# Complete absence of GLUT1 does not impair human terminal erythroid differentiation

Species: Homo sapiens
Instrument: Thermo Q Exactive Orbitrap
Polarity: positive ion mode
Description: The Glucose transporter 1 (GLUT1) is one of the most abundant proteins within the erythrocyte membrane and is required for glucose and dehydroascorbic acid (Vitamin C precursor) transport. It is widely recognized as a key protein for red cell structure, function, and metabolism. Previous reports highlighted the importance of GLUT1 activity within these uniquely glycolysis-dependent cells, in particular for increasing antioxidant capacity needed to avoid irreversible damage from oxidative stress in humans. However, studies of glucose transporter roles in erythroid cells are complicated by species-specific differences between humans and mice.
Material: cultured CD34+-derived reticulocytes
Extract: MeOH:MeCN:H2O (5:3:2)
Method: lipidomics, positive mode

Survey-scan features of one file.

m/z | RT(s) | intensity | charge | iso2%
732.546 | 93 | 1.4e5 | - | -
524.275 | 93 | 1.3e5 | - | -
387.250 | 93 | 1.0e5 | - | -
655.316 | 93 | 9.0e4 | - | -
260.081 | 93 | 3.3e4 | - | -
318.300 | 93 | 3.0e4 | - | -
458.347 | 94 | 1.5e5 | - | -
561.319 | 94 | 1.3e5 | - | -
578.309 | 94 | 1.0e5 | 1 | -
403.231 | 94 | 3.9e4 | - | -
199.169 | 94 | 3.7e4 | - | -
240.268 | 94 | 3.5e4 | - | -
186.149 | 94 | 1.9e4 | - | -
255.159 | 94 | 1.8e4 | - | -
158.154 | 94 | 1.8e4 | - | -
316.321 | 96 | 1.6e5 | - | -
228.226 | 96 | 1.0e5 | - | -
414.321 | 96 | 5.7e4 | - | -
369.125 | 96 | 4.4e4 | - | -
249.205 | 96 | 2.7e4 | - | -
267.232 | 96 | 2.2e4 | - | -
143.154 | 96 | 1.7e4 | - | -
478.293 | 97 | 1.1e5 | - | -
466.329 | 97 | 9.9e4 | - | -
228.232 | 97 | 6.8e4 | - | -
283.227 | 97 | 2.8e4 | - | -
201.063 | 97 | 2.6e4 | - | -
169.122 | 97 | 1.8e4 | - | -
668.377 | 98 | 7.0e4 | - | -
490.316 | 98 | 3.6e4 | - | -
577.371 | 98 | 2.9e4 | - | -
180.978 | 98 | 1.8e4 | - | -
267.123 | 100 | 1.2e5 | - | -
548.317 | 100 | 1.0e5 | - | -
394.272 | 100 | 4.7e4 | - | -
570.356 | 100 | 2.6e4 | - | -
192.109 | 100 | 2.0e4 | - | -
556.303 | 101 | 1.2e5 | - | -
415.321 | 101 | 7.5e4 | - | -
172.133 | 101 | 6.2e4 | - | -
562.325 | 101 | 6.1e4 | - | -
489.318 | 101 | 4.4e4 | - | -
184.073 | 102 | 9.9e4 | - | -
746.562 | 102 | 8.5e4 | - | -
407.337 | 102 | 7.0e4 | - | -
445.292 | 102 | 6.4e4 | - | -
662.366 | 102 | 6.0e4 | - | -
702.398 | 102 | 4.3e4 | - | -
241.122 | 102 | 2.2e4 | - | -
267.159 | 102 | 2.1e4 | - | -
199.133 | 102 | 2.0e4 | - | -
197.117 | 102 | 1.9e4 | - | -
375.767 | 104 | 1.6e5 | 2 | -
750.525 | 104 | 1.6e5 | 1 | -
363.310 | 104 | 1.5e5 | - | -
380.337 | 104 | 1.2e5 | 1 | -
702.536 | 104 | 1.2e5 | 1 | -
401.265 | 104 | 4.3e4 | - | -
408.287 | 104 | 4.2e4 | - | -
285.242 | 104 | 3.6e4 | - | -
682.390 | 104 | 3.2e4 | - | -
1176.209 | 104 | 2.2e4 | - | -
213.185 | 104 | 2.1e4 | - | -
253.180 | 104 | 2.1e4 | - | -
658.509 | 105 | 1.4e5 | 1 | -
504.309 | 105 | 8.8e4 | 1 | -
474.271 | 105 | 4.7e4 | - | -
762.455 | 105 | 4.1e4 | - | -
255.195 | 105 | 2.5e4 | - | -
265.216 | 105 | 2.1e4 | - | -
199.181 | 105 | 2.0e4 | - | -
339.289 | 106 | 1.7e5 | - | -
544.337 | 106 | 1.6e5 | - | -
297.169 | 106 | 1.5e5 | - | -
620.392 | 106 | 9.6e4 | - | -
638.366 | 106 | 9.4e4 | - | -
319.284 | 106 | 9.0e4 | - | -
706.393 | 106 | 5.5e4 | - | -
463.317 | 106 | 4.7e4 | - | -
408.362 | 106 | 3.5e4 | - | -
183.078 | 106 | 3.2e4 | - | -
620.429 | 106 | 3.0e4 | - | -
265.252 | 106 | 2.5e4 | - | -
346.332 | 108 | 1.4e5 | - | -
690.432 | 108 | 9.5e4 | - | -
636.387 | 108 | 7.1e4 | - | -
311.104 | 108 | 6.4e4 | - | -
634.371 | 108 | 5.4e4 | - | -
286.310 | 108 | 5.2e4 | - | -
421.225 | 108 | 3.9e4 | - | -
600.365 | 108 | 3.8e4 | - | -
503.334 | 108 | 3.4e4 | - | -
218.107 | 108 | 3.0e4 | - | -
158.154 | 108 | 2.2e4 | - | -
727.380 | 109 | 1.7e5 | - | -
711.409 | 109 | 1.2e5 | - | -
650.366 | 109 | 1.2e5 | - | -
720.407 | 109 | 9.5e4 | - | -
219.174 | 109 | 7.4e4 | - | -
270.279 | 109 | 5.3e4 | - | -
245.141 | 109 | 3.5e4 | - | -
199.075 | 109 | 2.7e4 | - | -
228.160 | 109 | 2.2e4 | - | -
445.120 | 110 | 1.4e5 | - | -
336.326 | 110 | 1.2e5 | - | -
303.232 | 110 | 1.0e5 | - | -
664.382 | 110 | 9.3e4 | - | -
666.361 | 110 | 8.3e4 | - | -
412.390 | 110 | 8.3e4 | - | -
372.101 | 110 | 7.8e4 | - | -
635.412 | 110 | 3.8e4 | - | -
227.164 | 110 | 2.2e4 | - | -
185.117 | 110 | 2.1e4 | - | -
655.421 | 111 | 1.7e5 | - | -
1165.746 | 111 | 1.1e5 | 1 | -
548.371 | 111 | 9.5e4 | - | -
161.096 | 111 | 4.3e4 | - | -
465.333 | 111 | 2.3e4 | - | -
180.109 | 111 | 2.1e4 | - | -
401.342 | 111 | 2.0e4 | - | -
410.374 | 113 | 1.4e5 | - | -
352.321 | 113 | 8.9e4 | - | -
409.350 | 113 | 7.2e4 | - | -
511.342 | 113 | 6.5e4 | - | -
255.232 | 113 | 6.4e4 | - | -
672.525 | 113 | 5.5e4 | - | -
445.636 | 113 | 4.5e4 | 3 | -
498.438 | 114 | 1.5e5 | - | -
606.413 | 114 | 1.4e5 | - | -
394.353 | 114 | 1.4e5 | 1 | -
377.326 | 114 | 9.0e4 | - | -
628.499 | 114 | 7.9e4 | - | -
667.950 | 114 | 7.1e4 | 2 | -
506.325 | 114 | 5.3e4 | - | -
415.282 | 114 | 3.5e4 | - | -
399.309 | 114 | 3.5e4 | - | -
435.380 | 114 | 2.7e4 | - | -
564.366 | 115 | 1.5e5 | 1 | -
584.473 | 115 | 1.1e5 | 1 | -
494.361 | 115 | 9.9e4 | - | -
420.332 | 115 | 8.5e4 | - | -
775.499 | 115 | 7.3e4 | - | -
662.439 | 115 | 7.2e4 | 1 | -
606.377 | 115 | 5.9e4 | - | -
692.413 | 115 | 5.7e4 | - | -
536.371 | 115 | 5.1e4 | - | -
461.359 | 115 | 4.7e4 | - | -
171.138 | 115 | 4.4e4 | - | -
730.467 | 115 | 4.0e4 | - | -
399.326 | 117 | 1.2e5 | - | -
634.445 | 117 | 7.8e4 | - | -
678.433 | 117 | 7.4e4 | - | -
389.269 | 117 | 3.0e4 | - | -
540.447 | 118 | 1.6e5 | 1 | -
778.558 | 118 | 1.1e5 | - | -
417.336 | 118 | 9.4e4 | - | -
297.279 | 118 | 2.6e4 | - | -
139.075 | 118 | 2.3e4 | - | -
676.454 | 119 | 1.4e5 | 1 | -
636.458 | 119 | 9.4e4 | - | -
312.362 | 119 | 8.8e4 | - | -
397.310 | 119 | 6.5e4 | - | -
676.418 | 119 | 5.0e4 | - | -
1117.243 | 119 | 3.5e4 | 1 | -
263.160 | 119 | 3.2e4 | - | -
981.278 | 119 | 3.0e4 | - | -
517.348 | 119 | 3.0e4 | - | -
632.392 | 119 | 2.5e4 | - | -
637.425 | 121 | 1.6e5 | - | -
430.389 | 121 | 1.5e5 | - | -
381.315 | 121 | 1.4e5 | - | -
850.579 | 121 | 1.2e5 | 1 | -
590.382 | 121 | 9.7e4 | 1 | -
353.341 | 121 | 6.8e4 | - | -
794.553 | 121 | 5.5e4 | - | -
295.227 | 121 | 3.8e4 | - | -
493.363 | 121 | 3.4e4 | - | -
205.110 | 121 | 3.3e4 | - | -
986.234 | 121 | 2.9e4 | - | -
1116.242 | 121 | 2.9e4 | - | -
268.104 | 121 | 2.8e4 | - | -
830.552 | 122 | 1.6e5 | 1 | -
408.368 | 122 | 1.3e5 | - | -
848.563 | 122 | 1.0e5 | 1 | -
316.321 | 122 | 7.3e4 | - | -
297.290 | 122 | 6.5e4 | - | -
501.333 | 122 | 6.3e4 | - | -
804.538 | 122 | 4.6e4 | - | -
982.277 | 122 | 4.2e4 | - | -
662.474 | 122 | 3.7e4 | - | -
218.070 | 122 | 3.6e4 | - | -
167.107 | 122 | 3.6e4 | - | -
1177.210 | 122 | 2.9e4 | - | -
405.260 | 122 | 2.8e4 | - | -
178.123 | 122 | 2.5e4 | - | -
161.014 | 122 | 2.3e4 | - | -
731.483 | 123 | 1.6e5 | 1 | -
550.387 | 123 | 1.6e5 | - | -
219.175 | 123 | 1.1e5 | - | -
876.523 | 123 | 8.0e4 | 1 | -
391.341 | 123 | 7.0e4 | - | -
319.300 | 123 | 6.2e4 | - | -
846.549 | 123 | 6.0e4 | - | -
718.465 | 123 | 5.7e4 | - | -
339.289 | 123 | 4.9e4 | - | -
878.537 | 123 | 4.2e4 | - | -
448.269 | 123 | 3.9e4 | - | -
804.502 | 123 | 3.8e4 | - | -
700.453 | 123 | 3.6e4 | - | -
984.233 | 123 | 3.1e4 | - | -
265.180 | 123 | 3.0e4 | - | -
158.154 | 123 | 2.5e4 | - | -
431.068 | 124 | 1.5e5 | - | -
376.319 | 124 | 1.0e5 | - | -
385.379 | 124 | 9.9e4 | - | -
541.352 | 124 | 7.0e4 | - | -
220.028 | 124 | 2.3e4 | - | -
353.266 | 126 | 1.6e5 | - | -
313.274 | 126 | 1.1e5 | - | -
355.070 | 126 | 1.1e5 | - | -
440.359 | 126 | 6.1e4 | - | -
335.125 | 126 | 3.6e4 | - | -
477.336 | 127 | 1.5e5 | - | -
374.363 | 127 | 1.4e5 | - | -
822.585 | 127 | 1.3e5 | 1 | -
258.063 | 127 | 3.2e4 | - | -
636.423 | 128 | 1.3e5 | - | -
703.503 | 128 | 7.8e4 | - | -
349.237 | 128 | 5.1e4 | - | -
862.542 | 128 | 3.6e4 | - | -
297.279 | 128 | 1.9e4 | - | -
715.538 | 130 | 1.5e5 | 1 | -
692.486 | 130 | 1.5e5 | - | -
703.538 | 130 | 1.3e5 | - | -
858.512 | 130 | 1.3e5 | 1 | -
717.553 | 130 | 8.1e4 | - | -
580.397 | 130 | 6.8e4 | - | -
381.315 | 130 | 3.3e4 | - | -
820.568 | 130 | 2.9e4 | - | -
265.253 | 130 | 2.8e4 | - | -
920.621 | 131 | 3.6e4 | - | -
372.347 | 131 | 2.8e4 | - | -
706.501 | 132 | 8.7e4 | - | -
892.590 | 132 | 7.6e4 | 1 | -
445.120 | 132 | 7.3e4 | - | -
788.508 | 132 | 6.8e4 | - | -
913.578 | 132 | 5.8e4 | - | -
704.486 | 132 | 5.0e4 | - | -
539.479 | 132 | 4.0e4 | - | -
890.575 | 132 | 2.7e4 | - | -
790.522 | 132 | 2.6e4 | - | -
172.976 | 132 | 2.5e4 | - | -
158.118 | 132 | 2.2e4 | - | -
786.528 | 134 | 8.3e4 | - | -
776.542 | 134 | 6.9e4 | 1 | -
844.567 | 134 | 6.3e4 | - | -
459.269 | 134 | 5.7e4 | - | -
517.315 | 134 | 5.5e4 | - | -
888.559 | 134 | 3.4e4 | - | -
399.326 | 135 | 1.4e5 | 1 | -
876.595 | 135 | 1.4e5 | 1 | -
270.279 | 135 | 1.2e5 | - | -
761.551 | 135 | 8.7e4 | - | -
872.563 | 135 | 4.8e4 | 1 | -
786.491 | 135 | 4.7e4 | - | -
902.611 | 135 | 4.6e4 | 1 | -
818.554 | 135 | 4.2e4 | - | -
385.234 | 135 | 4.2e4 | - | -
421.306 | 135 | 4.0e4 | - | -
826.522 | 135 | 3.6e4 | - | -
886.545 | 135 | 2.6e4 | - | -
228.196 | 136 | 1.4e5 | - | -
620.429 | 136 | 8.6e4 | - | -
340.394 | 136 | 8.2e4 | - | -
874.581 | 136 | 8.1e4 | 1 | -
857.574 | 136 | 5.2e4 | - | -
234.052 | 136 | 3.0e4 | - | -
830.516 | 136 | 2.9e4 | - | -
182.190 | 136 | 2.5e4 | - | -
1117.243 | 136 | 2.4e4 | - | -
139.075 | 136 | 2.1e4 | - | -
608.429 | 137 | 1.7e5 | - | -
860.528 | 137 | 1.4e5 | 1 | -
395.389 | 137 | 9.0e4 | - | -
314.342 | 137 | 7.2e4 | - | -
429.089 | 137 | 6.2e4 | - | -
832.532 | 137 | 4.8e4 | - | -
904.626 | 137 | 4.6e4 | - | -
842.518 | 137 | 4.1e4 | - | -
864.629 | 137 | 3.8e4 | - | -
642.342 | 137 | 1.8e4 | - | -
774.527 | 139 | 7.9e4 | 1 | -
870.548 | 139 | 2.4e4 | - | -
848.610 | 140 | 9.4e4 | - | -
982.624 | 140 | 9.2e4 | - | -
770.496 | 140 | 8.0e4 | - | -
249.185 | 140 | 4.7e4 | - | -
377.228 | 140 | 4.4e4 | - | -
748.512 | 140 | 3.7e4 | - | -
229.143 | 140 | 2.5e4 | - | -
170.094 | 140 | 2.3e4 | - | -
846.589 | 141 | 1.3e5 | - | -
341.305 | 141 | 1.1e5 | - | -
399.178 | 141 | 1.0e5 | - | -
688.454 | 141 | 9.9e4 | - | -
567.343 | 141 | 9.1e4 | - | -
507.286 | 141 | 8.6e4 | - | -
441.225 | 141 | 8.6e4 | - | -
715.489 | 141 | 8.3e4 | - | -
473.265 | 141 | 7.6e4 | - | -
743.569 | 141 | 6.9e4 | - | -
423.214 | 141 | 6.7e4 | - | -
483.272 | 141 | 6.7e4 | - | -
457.288 | 141 | 6.4e4 | - | -
298.347 | 141 | 5.9e4 | - | -
381.167 | 141 | 5.4e4 | - | -
399.228 | 141 | 4.8e4 | - | -
433.254 | 141 | 4.4e4 | - | -
445.233 | 141 | 4.4e4 | - | -
882.583 | 141 | 4.3e4 | - | -
216.028 | 141 | 4.2e4 | - | -
421.255 | 141 | 3.5e4 | - | -
489.225 | 141 | 3.3e4 | - | -
489.281 | 141 | 3.1e4 | - | -
373.233 | 141 | 3.1e4 | - | -
267.159 | 141 | 3.1e4 | - | -
170.154 | 141 | 3.0e4 | - | -
211.144 | 141 | 3.0e4 | - | -
379.131 | 141 | 2.6e4 | - | -
193.122 | 141 | 2.4e4 | - | -
856.570 | 143 | 1.1e5 | - | -
449.361 | 143 | 7.5e4 | - | -
459.305 | 143 | 6.9e4 | - | -
744.516 | 143 | 5.0e4 | - | -
634.444 | 143 | 4.6e4 | - | -
389.228 | 143 | 4.5e4 | - | -
435.270 | 143 | 4.0e4 | - | -
397.141 | 143 | 3.5e4 | - | -
445.291 | 143 | 3.1e4 | - | -
463.301 | 143 | 3.0e4 | - | -
153.102 | 143 | 2.8e4 | - | -
477.281 | 143 | 2.5e4 | - | -
147.157 | 143 | 2.5e4 | - | -
581.525 | 144 | 5.6e4 | - | -
1011.650 | 145 | 1.3e5 | 1 | -
772.513 | 145 | 1.2e5 | 1 | -
814.521 | 145 | 1.0e5 | 1 | -
730.536 | 145 | 8.3e4 | 1 | -
463.377 | 147 | 1.7e5 | - | -
190.050 | 147 | 1.6e5 | - | -
786.526 | 147 | 1.5e5 | - | -
746.531 | 147 | 1.4e5 | 1 | -
728.521 | 147 | 1.4e5 | - | -
365.320 | 147 | 1.4e5 | - | -
454.292 | 147 | 1.2e5 | - | -
139.039 | 147 | 1.1e5 | - | -
843.656 | 147 | 9.9e4 | - | -
888.630 | 147 | 7.2e4 | - | -
884.600 | 147 | 6.6e4 | - | -
806.582 | 147 | 6.4e4 | - | -
311.294 | 147 | 5.9e4 | - | -
824.540 | 147 | 5.0e4 | - | -
796.511 | 147 | 4.9e4 | - | -
964.612 | 147 | 3.5e4 | - | -
211.133 | 147 | 3.5e4 | - | -
223.169 | 147 | 3.3e4 | - | -
980.278 | 147 | 3.1e4 | - | -
1118.242 | 147 | 2.4e4 | - | -
844.534 | 148 | 1.5e5 | 1 | -
886.615 | 148 | 1.3e5 | 1 | -
301.237 | 148 | 1.1e5 | - | -
461.397 | 148 | 7.6e4 | - | -
925.546 | 148 | 7.1e4 | - | -
799.530 | 148 | 5.2e4 | - | -
826.557 | 148 | 4.8e4 | - | -
171.101 | 148 | 4.0e4 | - | -
241.179 | 148 | 4.0e4 | - | -
981.277 | 148 | 3.2e4 | - | -
409.271 | 149 | 1.7e5 | - | -
399.346 | 149 | 8.2e4 | - | -
874.625 | 149 | 7.6e4 | - | -
852.537 | 149 | 5.7e4 | - | -
868.603 | 149 | 4.0e4 | - | -
150.128 | 149 | 3.7e4 | - | -
512.416 | 149 | 2.8e4 | - | -
717.553 | 150 | 1.5e5 | - | -
754.537 | 150 | 1.5e5 | - | -
785.551 | 150 | 5.6e4 | - | -
854.552 | 150 | 3.8e4 | - | -
237.185 | 150 | 3.2e4 | - | -
995.655 | 152 | 1.4e5 | - | -
625.518 | 152 | 1.3e5 | - | -
934.673 | 152 | 1.2e5 | - | -
830.593 | 152 | 9.8e4 | 1 | -
405.299 | 152 | 5.8e4 | - | -
495.488 | 152 | 4.4e4 | - | -
754.502 | 153 | 1.4e5 | 1 | -
836.543 | 153 | 1.4e5 | 1 | -
794.530 | 153 | 1.4e5 | - | -
948.618 | 153 | 1.3e5 | 1 | -
